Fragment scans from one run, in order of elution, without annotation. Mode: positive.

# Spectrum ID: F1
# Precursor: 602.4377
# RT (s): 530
139.0688|3.2
157.0685|3.4
173.1538|3.5
202.0719|3.5
225.0754|7.3
227.0894|4.0
281.1492|4.6
314.1789|5.2
358.1673|3.2
361.2321|4.6
378.1915|8.9
379.1938|3.6
389.2706|4.5
421.2630|4.2
434.2562|6.4
488.3053|12.6
490.3175|29.9
491.2692|4.2
491.3204|8.6
558.0369|3.2
600.4380|16.7
602.4468|100.0

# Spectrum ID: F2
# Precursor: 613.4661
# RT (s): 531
125.0642|10.6
141.0552|16.4
149.0556|26.6
151.0665|27.8
167.0673|15.3
169.0470|77.7
169.0856|17.2
175.0630|10.1
179.0293|24.2
193.0473|13.1
195.0639|100.0
197.0752|44.4
212.1293|10.7
213.0719|12.7
221.0431|71.0
223.0581|37.4
224.0611|17.3
239.0516|43.6
241.0639|66.2
242.0782|17.4
257.0704|16.2
356.0681|11.8

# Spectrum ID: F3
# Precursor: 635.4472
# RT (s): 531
142.0891|5.6
195.1359|4.5
200.1584|6.2
245.1099|5.3
295.1855|4.5
310.3085|4.8
358.0585|4.6
379.3001|5.5
409.1837|5.4
411.1956|14.1
412.1885|5.1
460.3148|6.3
505.3012|6.9
506.3156|5.3
521.3098|13.9
522.3068|6.9
523.3288|31.0
524.2965|5.0
524.3324|5.0
558.2672|7.3
633.4260|29.3
635.4459|100.0

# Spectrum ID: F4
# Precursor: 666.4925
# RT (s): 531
134.1043|7.1
150.1295|7.0
174.1221|7.0
189.1209|7.6
216.1372|26.5
219.1562|7.0
225.1005|6.1
234.1461|10.4
244.1307|43.1
262.1445|17.9
263.1379|6.3
272.1245|7.9
280.1464|11.0
281.1550|9.1
288.1209|10.6
290.1311|22.2
306.1383|6.2
308.1129|10.0
308.1470|100.0
309.1498|14.1
621.8980|7.8
622.0341|13.2

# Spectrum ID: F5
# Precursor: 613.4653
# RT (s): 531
122.0679|10.3
149.0587|16.7
151.0711|20.0
155.0737|31.7
156.0975|12.0
167.0712|39.7
169.0478|31.1
177.0551|17.3
179.0754|18.1
193.0482|15.2
195.0641|56.7
196.0847|11.6
197.0772|34.1
207.0385|11.4
221.0433|100.0
223.0551|35.5
239.0542|76.7
240.0618|13.6
241.0704|68.4
259.0734|14.4
329.9529|11.3
611.4352|17.5

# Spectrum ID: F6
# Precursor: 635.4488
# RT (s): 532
152.0687|7.7
205.1302|14.1
206.1545|10.3
219.1555|7.1
224.0706|7.5
237.0774|7.4
264.1526|6.3
297.0666|8.7
409.1751|14.8
412.1967|11.3
418.2520|14.4
503.3151|11.2
521.2997|30.8
522.3182|16.0
523.2070|6.8
523.2718|7.2
523.3158|15.0
536.4686|6.4
633.1603|10.3
633.4326|100.0
633.6778|8.5
635.4459|73.1

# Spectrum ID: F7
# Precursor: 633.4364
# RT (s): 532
99.0720|22.0
133.0878|14.3
149.0472|15.9
197.0733|19.6
223.1478|18.5
227.0926|14.5
241.0707|22.7
259.0833|15.4
265.2213|19.4
288.0207|15.6
292.1506|14.3
297.1439|14.5
361.2649|22.2
391.1674|16.5
404.8966|20.7
503.3161|13.7
521.2813|24.5
521.3113|63.2
523.3627|37.0
590.4409|18.5
631.4649|15.2
633.4271|100.0

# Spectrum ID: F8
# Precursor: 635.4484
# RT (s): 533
116.0717|7.6
214.1598|7.8
217.1575|6.4
243.8412|5.2
247.0532|8.5
275.0351|8.2
285.8083|5.4
307.2681|12.1
410.1884|7.6
411.1923|8.0
467.2870|6.3
492.3149|6.1
500.4486|5.8
502.3026|8.9
505.3105|11.4
523.3182|15.9
524.3176|16.9
555.4880|4.9
591.6119|6.8
633.1364|5.6
633.4312|32.0
635.4430|100.0

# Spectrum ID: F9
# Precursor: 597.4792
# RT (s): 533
118.0792|19.8
163.1057|21.6
191.1379|14.7
192.1412|34.3
217.0018|12.0
218.1136|16.2
218.1776|11.2
225.0369|12.7
227.2023|17.7
236.1245|16.1
255.9484|19.6
262.1117|15.5
264.1235|100.0
265.1215|16.7
444.3037|13.3
451.3632|9.0
465.2943|11.2
499.2547|9.5
548.3564|11.2
558.0291|14.4
595.3294|11.7
595.3737|15.9

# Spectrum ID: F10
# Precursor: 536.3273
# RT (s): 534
152.0650|8.9
174.0853|11.1
177.0035|9.0
240.2341|8.5
253.0416|100.0
282.2717|22.4
309.1015|91.1
310.1083|12.9
310.3098|14.4
316.7938|14.4
318.7819|16.2
319.8003|13.2
334.8062|8.9
361.7907|10.8
363.1768|10.3
363.7801|9.7
365.1663|98.8
366.1658|22.5
421.2310|20.2
478.2927|10.9
497.2750|14.1
499.5714|10.8

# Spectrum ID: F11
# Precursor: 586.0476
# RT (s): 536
164.0753|13.2
171.1542|13.1
185.0994|16.2
186.9549|10.8
221.1400|11.8
223.1132|11.8
227.0917|10.7
227.1213|11.1
271.9340|12.1
309.9563|9.5
324.8490|9.7
335.2249|11.5
339.1528|12.1
351.9668|14.8
369.0415|10.0
412.2474|10.1
416.1342|11.7
495.9975|14.2
540.0477|11.4
558.0181|100.0
559.0253|15.9
583.2639|19.1

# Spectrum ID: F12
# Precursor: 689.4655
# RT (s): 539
163.1418|18.0
164.0674|13.9
185.0257|10.5
190.8988|14.4
240.1407|13.9
244.1353|13.4
284.8186|13.6
309.1320|20.3
321.1287|14.3
354.2489|10.7
365.2055|12.6
406.2154|10.8
412.4084|12.6
465.2110|12.3
491.3301|18.5
493.3770|11.5
519.3159|12.1
523.4835|12.8
577.3309|11.5
628.4448|11.5
686.4443|23.3
689.4658|100.0

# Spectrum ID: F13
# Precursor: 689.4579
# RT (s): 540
113.1290|10.6
166.0950|10.1
173.1290|7.9
188.0616|8.1
217.1095|8.2
235.1280|8.4
238.9072|7.6
255.2018|8.5
309.1354|21.1
341.2216|7.6
361.2829|7.6
421.2630|8.5
474.9430|9.5
487.0737|9.0
519.3661|9.5
540.0234|9.1
623.0450|9.3
627.4319|7.9
639.9967|9.3
646.4907|11.1
648.4659|7.8
689.4656|100.0

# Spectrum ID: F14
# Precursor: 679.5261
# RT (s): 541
97.0606|13.5
189.1213|14.1
202.0222|13.1
279.1301|52.2
280.1309|12.3
297.1417|25.4
353.1990|45.7
391.2547|100.0
392.2559|29.1
409.2686|17.6
465.3255|36.2
466.3388|19.8
483.3496|30.0
484.3519|14.2
511.2650|18.3
521.3917|39.7
537.5690|12.3
568.4045|14.2
595.4575|39.3
596.4842|14.1
597.4718|13.2
679.5267|38.6

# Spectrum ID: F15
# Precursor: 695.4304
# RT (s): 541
135.1151|12.3
153.1631|12.3
169.1085|15.6
190.8997|10.5
222.0783|8.7
228.1409|9.8
261.1083|14.6
271.1440|11.5
280.1372|11.3
289.1894|10.2
293.2533|9.7
304.1225|8.9
333.1929|9.1
334.1580|11.3
355.1336|8.5
467.2836|9.6
521.4185|9.0
523.4620|9.7
596.4899|8.6
598.4990|10.0
693.5302|12.5
695.4283|100.0

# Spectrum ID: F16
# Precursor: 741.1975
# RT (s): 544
149.0434|65.3
150.0473|13.7
167.0512|31.2
221.0816|29.7
225.0403|49.8
226.0430|15.8
239.0932|33.9
281.0501|100.0
282.0472|11.2
299.0628|98.3
300.0613|21.2
301.0611|11.2
326.9697|16.9
341.0167|35.0
343.0149|15.7
344.9729|23.9
355.0679|36.2
359.0233|66.1
415.0384|15.0
416.0346|14.3
417.0318|10.8
429.0996|14.0

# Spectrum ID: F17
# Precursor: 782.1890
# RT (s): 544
219.0938|6.1
223.0685|8.4
224.0659|6.5
266.9970|7.7
277.1758|6.4
281.0512|6.1
281.0966|6.5
299.0552|8.3
303.1429|6.1
305.1481|9.2
307.1692|7.5
341.0196|6.4
355.0750|13.0
356.0696|13.0
357.0633|18.0
373.0923|6.9
373.1239|7.2
417.2715|9.9
419.2204|6.2
432.0765|6.8
720.5568|15.7
782.1818|100.0

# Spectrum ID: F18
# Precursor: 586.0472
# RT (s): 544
161.1333|13.8
162.0625|7.4
163.0659|8.9
186.9599|9.4
254.9252|8.6
271.1434|8.2
280.2643|7.9
282.2720|9.1
301.2919|7.5
309.9489|11.5
371.9921|12.0
436.3606|8.3
455.9892|10.7
473.9832|9.7
475.9518|8.9
475.9953|9.9
489.4469|9.7
493.9991|7.9
504.0232|8.1
523.3098|9.0
558.0240|100.0
558.0932|12.2

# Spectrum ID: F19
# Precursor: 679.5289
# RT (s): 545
118.0829|17.9
120.0898|18.3
131.0850|15.2
240.8935|11.8
251.1335|15.5
261.9525|12.9
335.2005|100.0
388.2424|14.3
391.2573|24.1
392.2534|21.4
396.7135|18.3
409.2646|13.0
421.1566|12.1
421.2811|13.2
465.3355|15.5
466.3286|14.6
511.1572|13.3
591.2766|11.8
595.4654|12.7
597.4653|15.1
677.4124|13.5
679.5316|34.3

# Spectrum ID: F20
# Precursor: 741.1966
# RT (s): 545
147.0621|21.1
149.0445|45.2
150.0454|13.9
207.0317|10.0
221.0816|14.8
222.0883|13.8
225.0428|19.0
239.0992|31.2
281.0506|56.4
285.0079|10.1
299.0632|100.0
300.0643|20.7
301.0651|13.3
341.0217|36.5
342.0113|13.3
346.9706|11.3
355.0728|20.3
359.0265|41.1
360.0322|10.0
361.0293|9.6
415.0324|37.0
429.0848|11.3

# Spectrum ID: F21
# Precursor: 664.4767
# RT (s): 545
116.0676|21.1
135.1264|17.6
184.8878|23.9
216.1429|17.8
260.1293|36.8
316.1899|16.4
337.2194|30.0
341.0053|18.0
380.2108|37.9
430.7584|18.4
439.2177|15.0
440.2323|27.3
492.3325|22.9
492.3689|27.7
495.2716|16.6
552.3458|100.0
553.3549|23.9
565.4360|16.0
578.3843|19.8
622.0247|30.0
661.6386|17.0
664.4788|88.9

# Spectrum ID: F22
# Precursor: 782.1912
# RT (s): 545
139.0485|12.1
168.0431|18.0
184.0757|14.4
225.0393|16.1
280.1555|13.4
323.1647|20.4
342.0440|13.1
344.0092|11.5
357.0745|14.4
369.2150|17.5
372.0952|12.9
389.2894|13.1
418.2762|13.8
432.0817|12.6
435.2872|13.8
512.3569|12.8
547.4131|11.4
547.4449|13.2
565.3871|11.8
578.1051|11.8
721.4939|12.1
782.1922|100.0

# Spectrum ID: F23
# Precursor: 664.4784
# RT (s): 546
135.1172|20.9
264.1328|11.0
275.1497|10.8
278.1406|12.0
284.8159|11.0
290.2123|11.7
334.2111|14.3
341.0234|16.2
380.2077|17.0
396.2418|18.0
410.2894|10.6
440.2346|18.3
441.2353|12.9
479.2850|11.5
508.3644|11.1
552.3556|100.0
553.3639|18.4
554.3644|13.7
622.0366|39.3
623.0502|12.5
661.4679|13.9
664.4694|60.2

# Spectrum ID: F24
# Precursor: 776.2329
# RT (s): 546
116.9291|13.2
125.0800|17.6
147.0766|15.0
154.0564|15.1
165.0979|12.6
167.1002|15.9
223.0638|14.5
225.0411|25.3
227.0254|12.4
244.1322|13.0
266.9974|12.6
281.0535|22.5
299.0532|15.0
305.1402|20.6
355.0681|100.0
356.0555|26.1
357.0670|38.6
359.0253|51.9
371.1049|20.6
429.0836|42.5
435.2813|15.6
445.0698|12.4

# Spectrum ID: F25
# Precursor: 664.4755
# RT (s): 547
101.0752|6.4
106.0690|7.8
216.1364|6.5
232.1271|6.3
260.1256|9.9
278.1326|16.3
334.2092|15.9
334.2292|11.4
380.2055|14.0
396.2403|9.9
440.2212|6.7
440.3521|7.3
441.2223|16.3
454.2390|6.3
492.3326|23.2
493.3421|6.8
496.2758|8.3
552.3543|45.9
553.3697|8.8
622.0326|7.6
662.5022|9.7
664.4821|100.0

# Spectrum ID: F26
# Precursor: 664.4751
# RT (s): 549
136.0553|15.7
137.1291|23.1
171.0101|16.1
196.1369|15.5
238.1049|14.5
261.1292|15.2
301.1436|14.3
324.1380|14.5
336.2161|15.3
380.1454|19.4
381.2038|14.5
429.0889|14.1
436.2926|15.2
440.2292|44.3
492.3326|49.6
550.3733|32.8
552.3472|57.3
553.3615|24.5
566.7968|13.9
622.0187|39.0
662.5144|30.2
664.4795|100.0

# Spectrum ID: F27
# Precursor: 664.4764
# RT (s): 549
121.0951|20.2
161.0785|20.0
203.1006|20.0
252.1510|18.8
260.1351|42.9
278.1317|48.9
324.1500|30.9
325.1613|19.6
372.2530|19.6
392.2878|20.5
436.2613|26.0
440.2277|26.6
493.3810|19.0
506.3526|32.1
530.3836|17.2
552.3561|100.0
553.3585|75.9
604.4508|17.6
622.0483|20.4
623.0498|20.0
662.5015|26.0
662.5465|23.3

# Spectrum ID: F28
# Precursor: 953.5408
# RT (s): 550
120.0643|7.9
149.0551|16.8
163.1129|19.2
415.1790|12.7
416.1666|5.8
417.1775|5.5
471.2348|9.9
563.2241|100.0
564.1640|6.8
564.2303|34.5
565.2302|11.7
619.2908|75.9
620.2957|26.3
621.2868|5.2
675.3455|35.0
676.3549|30.2
677.3477|6.8
730.2922|10.9
731.2981|8.0
731.4177|50.0
732.4225|22.9
767.3522|6.3

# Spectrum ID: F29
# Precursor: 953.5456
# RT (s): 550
126.0971|4.4
149.0557|13.3
163.1121|14.4
189.1087|5.6
205.1187|14.5
235.1624|4.7
415.1742|5.4
471.2378|12.3
563.2325|100.0
564.2277|37.2
619.2902|38.5
620.2886|18.9
621.3036|6.8
675.3464|50.2
676.3604|23.5
712.2784|5.4
729.2977|5.7
730.2966|7.6
731.4221|41.9
732.4208|28.5
733.4284|5.5
767.3290|8.9

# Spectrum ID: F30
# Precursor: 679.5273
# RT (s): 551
163.1140|23.4
227.1046|14.1
279.1326|46.4
280.1443|23.4
297.1408|21.2
335.1969|15.3
335.2683|13.4
353.2088|37.9
363.2648|20.0
391.2585|100.0
392.2684|31.0
409.2695|67.8
410.2718|19.5
437.3416|16.7
465.3338|81.2
483.3497|19.2
493.4092|14.1
521.4029|41.2
567.4003|18.2
595.4700|15.4
677.4196|13.5
679.5356|46.6

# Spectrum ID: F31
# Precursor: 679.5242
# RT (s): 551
115.0746|14.3
206.1185|20.2
215.1057|23.7
233.1275|26.0
279.1334|83.7
290.1769|14.6
307.2049|13.9
335.1957|79.1
336.2081|26.7
353.2074|41.0
371.2121|16.3
391.2613|100.0
392.2580|20.3
409.2710|15.8
465.3337|68.6
466.3373|31.8
483.3459|46.2
522.3871|15.6
568.3434|19.9
595.4700|32.2
596.4857|19.1
679.5333|32.9

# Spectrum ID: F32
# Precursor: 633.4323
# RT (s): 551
109.0990|14.2
179.0690|11.5
239.0572|9.0
242.0857|8.3
265.1916|10.4
266.2052|7.7
291.1894|9.4
409.1898|8.0
462.9324|7.9
465.2524|13.4
477.3200|7.7
507.4800|9.5
521.2936|10.7
521.3264|17.1
523.2285|9.3
523.3296|24.1
524.3276|11.6
563.2397|8.5
613.4664|10.1
630.2700|11.2
630.5073|11.5
633.4345|100.0

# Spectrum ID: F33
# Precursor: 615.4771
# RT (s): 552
123.0765|4.5
151.0733|5.5
169.0470|15.3
169.0835|5.4
177.0864|100.0
178.0908|9.6
193.1176|30.5
195.0629|16.4
197.0787|6.3
223.0582|8.6
241.0690|9.2
309.2018|12.0
337.2340|22.9
469.3514|17.8
470.3456|4.1

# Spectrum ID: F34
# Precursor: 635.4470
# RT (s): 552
157.0925|5.2
189.1673|4.9
197.0816|7.3
319.1237|5.2
321.1662|3.8
335.1174|4.5
391.2734|3.8
409.1658|4.4
409.1971|4.6
411.2108|4.3
412.1747|4.7
467.2665|5.0
521.3304|11.1
522.3018|4.3
523.2733|5.1
523.3172|20.7
525.3258|5.4
577.3735|4.1
579.3873|9.1
633.3928|8.3
633.4386|49.6
635.4537|100.0

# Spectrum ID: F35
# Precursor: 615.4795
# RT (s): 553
149.0573|6.1
151.0783|15.4
155.0677|6.1
167.0685|12.2
169.0489|9.8
169.0859|7.1
177.0858|100.0
177.1304|5.7
178.0968|5.7
193.1194|26.1
195.0631|27.9
197.0793|9.0
207.0228|5.7
222.0531|7.5
223.0566|27.0
239.0498|6.0
241.0722|23.7
309.2015|22.5
337.2270|21.6
468.1754|6.6
469.3456|11.9
497.3834|9.4

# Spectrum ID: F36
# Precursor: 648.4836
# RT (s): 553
177.0879|71.2
178.1227|22.9
190.1188|27.4
193.1188|23.1
194.8084|17.5
245.1179|48.3
265.1792|29.7
276.1567|19.9
286.1395|69.6
304.1604|39.0
322.1585|32.7
332.2245|32.9
350.1591|38.1
361.2153|21.3
378.2328|56.5
379.2291|21.3
406.2272|47.0
407.2187|18.2
423.1173|20.2
434.2859|19.9
490.3562|17.4
648.4831|100.0

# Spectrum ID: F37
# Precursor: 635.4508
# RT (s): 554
190.8989|4.6
197.0558|4.4
241.0670|4.5
259.1092|4.5
286.1939|6.8
333.1961|6.1
356.1342|5.0
401.1786|4.6
409.1634|5.8
410.1922|4.4
412.1998|5.7
449.2444|4.8
471.4432|5.1
479.6943|4.8
521.2680|9.5
521.3057|32.3
522.3313|5.2
523.3271|32.1
574.4560|4.6
633.1122|6.4
633.4321|76.5
635.4493|100.0

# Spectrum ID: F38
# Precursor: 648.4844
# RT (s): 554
161.0798|9.7
190.1221|30.4
191.1270|13.3
226.1204|15.4
240.1306|13.6
242.1213|11.0
245.1166|33.8
268.1253|10.9
276.1608|20.7
286.1445|100.0
287.1425|12.9
288.1526|10.6
304.1559|28.9
322.1669|27.9
350.1584|13.0
360.2194|13.8
378.2237|53.0
379.2323|21.8
406.2198|34.2
434.2633|10.7
490.3431|17.2
648.4830|33.8

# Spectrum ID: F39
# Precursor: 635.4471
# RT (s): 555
160.0986|5.2
182.0433|5.0
193.1270|4.6
195.0609|5.3
224.0667|4.0
240.0484|6.2
313.2668|4.4
335.1087|4.7
391.2951|6.4
409.1816|4.6
467.3068|4.7
521.3162|23.8
522.3062|9.5
523.3260|19.3
524.3234|10.0
527.3864|3.5
577.3727|5.6
578.3608|4.2
619.4821|5.5
633.3214|4.9
633.4317|77.3
635.4501|100.0

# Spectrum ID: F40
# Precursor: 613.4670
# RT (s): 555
141.0520|34.6
149.0600|23.3
151.0719|26.2
153.0773|22.1
169.0475|82.0
177.0889|77.4
178.0840|14.8
179.0292|35.7
193.1126|15.4
195.0640|43.3
197.0808|17.4
221.0455|100.0
221.1171|14.7
223.0132|14.1
223.0603|27.8
239.0534|40.4
241.0683|65.2
242.0797|24.2
266.1889|14.5
297.1293|21.8
353.2712|23.1
589.3620|15.0

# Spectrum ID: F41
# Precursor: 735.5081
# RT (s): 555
125.0781|23.2
165.0852|21.5
176.9891|79.0
195.1027|67.3
221.0747|40.3
237.0649|48.5
239.0951|57.5
257.1001|25.4
281.1025|22.1
283.1076|23.2
351.2335|28.9
405.2361|27.0
562.3536|28.9
563.3574|44.4
585.3754|23.4
591.5458|23.4
623.3892|25.4
675.5023|35.7
731.5282|61.8
732.5456|44.1
733.4887|100.0
733.9807|70.0

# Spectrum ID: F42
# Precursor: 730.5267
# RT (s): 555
127.0555|9.7
182.0761|19.3
192.0893|13.5
195.0021|23.0
210.0827|9.1
219.0574|11.1
228.0915|8.5
233.2285|9.6
237.0709|9.4
279.0906|12.5
340.8088|8.2
347.1829|8.6
358.2132|8.9
449.2186|8.8
452.3418|13.3
555.4293|10.4
599.5159|8.7
618.3948|26.4
619.4030|14.3
666.5328|11.8
728.5106|26.3
730.5261|100.0

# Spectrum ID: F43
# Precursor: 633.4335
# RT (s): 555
173.0921|5.1
226.1584|4.4
242.0789|3.6
304.2153|3.6
325.2103|3.6
353.1804|4.0
391.1389|4.3
393.0336|4.0
409.2016|4.0
411.1963|3.8
448.2475|3.8
467.2694|5.1
471.0930|3.5
521.1956|4.1
521.3077|37.2
522.2788|5.2
522.3210|18.4
523.3179|14.8
524.3167|7.6
559.3564|3.9
581.4847|3.5
633.4417|100.0

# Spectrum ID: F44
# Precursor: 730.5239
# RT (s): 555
99.0862|7.2
121.0687|4.9
165.0622|5.0
182.0783|6.3
195.0027|11.2
228.0779|6.8
238.0747|5.0
239.0520|5.1
321.2052|5.2
359.2168|5.8
385.2162|6.5
442.2992|6.1
443.2802|6.1
473.3483|5.4
485.3786|6.5
538.4843|5.4
544.2099|5.3
555.3976|6.7
618.4086|11.4
666.5205|6.5
728.5066|10.9
730.5242|100.0

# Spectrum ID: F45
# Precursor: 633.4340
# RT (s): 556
109.0992|15.4
154.0819|6.9
200.1579|7.9
213.0657|7.6
227.1083|5.0
229.1511|5.0
241.0706|5.2
255.1577|7.9
277.2475|8.9
291.1857|5.6
306.1828|6.8
411.2015|5.4
447.2291|7.5
465.2473|8.9
497.1723|5.3
521.1133|7.5
521.3007|26.8
522.3007|11.0
523.3236|7.5
631.4101|6.7
631.5265|7.8
633.4333|100.0

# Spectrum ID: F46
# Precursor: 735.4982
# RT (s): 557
155.1920|6.3
165.0870|12.9
191.1186|10.0
195.0029|6.6
221.0733|10.0
239.0856|42.7
240.0820|7.2
240.1055|10.9
279.0871|9.8
293.1667|6.8
304.9405|9.5
345.1211|7.2
453.2510|7.5
460.3387|8.2
492.3231|8.8
519.3450|11.5
622.3844|9.7
675.4859|12.1
677.4890|7.4
732.5208|10.2
733.4875|19.8
735.4998|100.0

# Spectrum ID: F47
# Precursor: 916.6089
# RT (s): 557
175.1422|13.5
245.8273|13.7
255.1069|15.7
263.1234|14.4
286.1735|17.3
295.1267|14.2
342.2334|16.4
345.1235|14.1
360.1737|21.4
648.4850|15.5
693.2621|13.9
699.4913|13.5
717.9796|16.1
742.4515|16.1
745.4664|13.1
796.5826|15.7
855.5916|19.2
856.5905|28.6
857.6047|12.4
859.5818|16.8
914.5997|33.8
916.6168|100.0

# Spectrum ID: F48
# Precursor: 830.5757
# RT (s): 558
217.0925|5.6
244.1653|6.8
288.1704|5.5
295.1170|5.6
296.1700|5.1
305.1806|6.2
306.1724|12.2
321.1065|5.2
332.1377|5.7
334.1647|13.2
335.1632|14.4
359.1639|5.5
396.2038|5.3
415.2245|5.4
461.3733|5.2
660.4270|5.2
718.4166|8.7
770.5479|16.5
771.5567|8.1
828.1554|5.8
828.5461|12.7
830.5741|100.0

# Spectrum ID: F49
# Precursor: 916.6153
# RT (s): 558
111.0667|6.7
187.8778|5.6
190.9014|6.0
262.8325|6.6
343.1478|7.3
378.2190|8.0
393.2639|5.7
396.1848|5.5
527.3773|7.1
538.5092|5.7
563.3739|6.0
609.1414|6.8
637.2736|6.3
641.2081|5.8
648.4477|7.2
648.9072|6.0
855.5910|6.5
856.5861|17.2
857.5665|7.3
858.5995|5.6
912.6322|6.0
916.6074|100.0

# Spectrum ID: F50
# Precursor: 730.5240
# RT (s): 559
152.0683|10.1
194.9583|11.4
194.9985|18.8
220.1330|9.6
235.1327|10.6
239.0299|11.3
239.0869|28.7
248.1360|14.5
255.0857|16.9
276.1336|17.9
294.1290|68.7
295.1304|10.5
337.1438|11.1
367.2175|10.2
391.2750|22.9
417.2979|10.3
477.3176|39.1
559.3724|11.1
589.4338|11.1
616.3804|9.9
728.5060|17.8
730.5248|100.0

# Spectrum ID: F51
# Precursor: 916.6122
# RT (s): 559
130.8929|7.3
194.8074|8.4
214.9787|7.0
250.1492|7.2
350.1993|7.0
379.1982|7.3
407.1574|6.5
415.2345|9.8
477.3268|8.4
527.3008|6.6
569.3557|8.6
636.3758|6.5
734.5365|6.5
744.4692|15.6
747.4830|7.2
749.2629|11.4
800.5235|7.2
838.5864|11.0
856.6065|12.6
857.5974|7.0
914.5893|12.8
916.6035|100.0

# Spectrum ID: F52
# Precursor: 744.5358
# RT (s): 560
170.1094|9.1
190.8984|6.9
195.0023|16.0
240.0948|8.2
259.0510|8.3
281.0468|11.2
295.0825|9.7
300.0604|8.0
321.2029|8.3
334.1488|7.9
348.1461|9.8
348.3294|7.3
384.1768|9.2
487.2953|7.2
520.2976|9.8
534.9926|8.1
552.5103|10.3
572.3990|7.1
632.4034|27.0
742.5188|14.3
742.7008|6.6
744.5337|100.0

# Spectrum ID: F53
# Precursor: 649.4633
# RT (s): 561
103.0351|4.2
124.0841|4.3
175.1081|4.3
191.1209|4.5
193.0491|5.6
211.0587|4.3
213.0759|17.2
215.0744|7.4
269.1217|4.8
286.1399|12.5
294.1322|10.2
304.1548|5.5
309.1998|4.4
322.1660|4.1
407.2308|4.7
425.2153|9.7
535.3427|6.7
537.3475|38.9
538.3523|6.3
589.4425|8.6
647.4473|26.4
649.4653|100.0

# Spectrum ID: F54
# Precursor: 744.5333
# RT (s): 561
115.0746|9.8
190.9061|11.8
195.0045|19.3
198.9644|7.9
201.0965|8.4
205.1313|10.8
225.0393|7.9
253.1162|9.9
291.1162|9.2
306.1717|12.4
314.1492|10.1
333.1509|8.3
359.0176|8.9
418.0405|8.4
520.2939|15.4
551.4920|9.9
604.5250|11.1
630.3640|8.3
632.4196|27.0
684.5162|11.2
742.5170|43.6
744.5377|100.0

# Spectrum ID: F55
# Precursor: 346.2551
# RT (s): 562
162.0356|13.6
231.1086|12.7
253.0043|10.1
269.0721|7.0
346.2556|100.0

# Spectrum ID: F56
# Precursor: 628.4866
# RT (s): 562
95.0826|4.7
121.0656|7.7
123.0782|6.3
139.0770|11.1
140.0751|6.7
151.0368|9.5
163.0729|4.5
167.0670|8.9
168.0720|6.8
179.0657|4.7
185.0801|9.5
186.0874|4.4
193.0423|6.9
193.1204|6.2
195.0589|4.3
196.0674|4.4
213.0732|100.0
214.0802|11.5
215.0785|5.1
235.0574|5.8
241.0648|4.4
337.2380|5.8

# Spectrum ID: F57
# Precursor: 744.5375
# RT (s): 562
150.0582|13.5
195.0028|20.3
214.0776|12.5
244.1335|14.3
251.0938|13.0
260.1645|10.9
269.0979|13.9
280.1627|10.5
286.1381|15.1
290.1338|18.8
301.0583|11.5
308.1464|12.6
320.2641|14.2
407.9501|10.4
419.2196|10.7
464.1009|11.4
572.3986|19.8
630.3940|18.5
632.4131|14.3
685.5217|17.7
742.5332|39.6
744.5414|100.0

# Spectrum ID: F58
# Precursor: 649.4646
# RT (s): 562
134.1448|2.6
149.0590|3.5
213.0739|19.7
240.1356|3.6
286.1368|2.6
294.1256|3.1
295.1256|4.4
304.1522|4.9
305.1683|3.4
350.1707|2.5
363.1738|3.2
365.1841|5.4
423.1949|6.0
424.2052|2.8
425.2061|2.9
477.3131|8.5
535.3227|7.4
537.3336|14.1
538.3354|4.9
589.4423|9.6
647.4498|21.8
649.4639|100.0

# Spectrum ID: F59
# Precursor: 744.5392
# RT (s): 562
195.0058|12.6
205.0821|5.2
262.1421|5.2
288.1862|4.5
299.2689|4.8
300.0567|6.0
301.0601|4.7
305.1721|6.1
308.1498|15.8
321.2078|4.8
360.0350|9.0
520.2844|6.1
551.4921|8.5
572.3873|16.2
603.5344|6.9
632.4174|12.6
633.4082|6.0
684.5371|7.4
685.5025|8.8
688.5038|5.9
742.5189|19.2
744.5430|100.0

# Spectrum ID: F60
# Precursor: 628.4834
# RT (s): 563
121.0602|10.0
123.0778|5.2
139.0717|14.5
149.0894|5.5
151.0376|10.3
152.0314|4.0
153.0554|4.1
167.0709|25.3
171.0675|4.1
177.0531|6.8
177.0852|12.1
178.0940|4.3
185.0778|20.8
193.0482|12.7
193.1190|13.5
194.0569|8.0
195.0670|23.3
211.0653|9.6
213.0737|100.0
483.3634|4.5
497.3676|4.2

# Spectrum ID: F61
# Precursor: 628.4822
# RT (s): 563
121.0665|4.7
139.0721|7.3
149.0571|11.5
151.0378|5.8
167.0680|11.8
169.0870|4.5
177.0514|7.4
177.0839|4.5
193.0453|25.8
194.0512|5.2
195.0652|29.9
211.0547|7.5
213.0731|100.0
214.0759|12.2

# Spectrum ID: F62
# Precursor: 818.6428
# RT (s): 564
208.9991|18.2
241.1206|16.8
265.0985|17.9
267.0062|16.4
277.1544|18.8
288.1236|17.5
295.1719|23.3
324.1482|15.7
326.1475|17.3
389.2107|16.4
418.2573|20.4
447.1137|20.0
471.3425|19.3
483.1632|20.0
535.3216|21.3
549.4233|16.1
595.3925|16.1
649.4611|100.0
650.4601|43.5
651.4611|24.4
662.5338|33.9
706.5148|34.5

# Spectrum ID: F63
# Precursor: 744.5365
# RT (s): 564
138.0513|3.4
195.0023|6.4
234.1439|3.2
262.1388|3.9
288.1205|2.8
290.1358|3.2
305.1657|7.5
308.1451|15.3
309.1483|3.3
460.2673|4.3
551.4948|2.8
570.3635|2.5
572.3972|8.4
573.3848|3.3
573.4146|3.1
632.4156|7.1
636.4097|3.6
684.5081|16.0
685.5159|5.5
688.5352|2.8
742.5139|13.0
744.5407|100.0

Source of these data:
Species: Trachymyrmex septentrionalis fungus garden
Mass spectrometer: maXis
Study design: Fungus gardens of the ant Trachymyrmex septentrionalis were extracted and profiled by LC-MS/MS for metabolomics. Samples are numbered fungus garden extracts with no explicit treatment groups, alongside methanol blanks and standard mixes.
Material: fungus garden
Extract: DCM:MeOH 2:1
Method: C18 UHPLC, maXis Q-TOF ESI
Title: 20180213 NSF FGA metadata MassIVE
MassIVE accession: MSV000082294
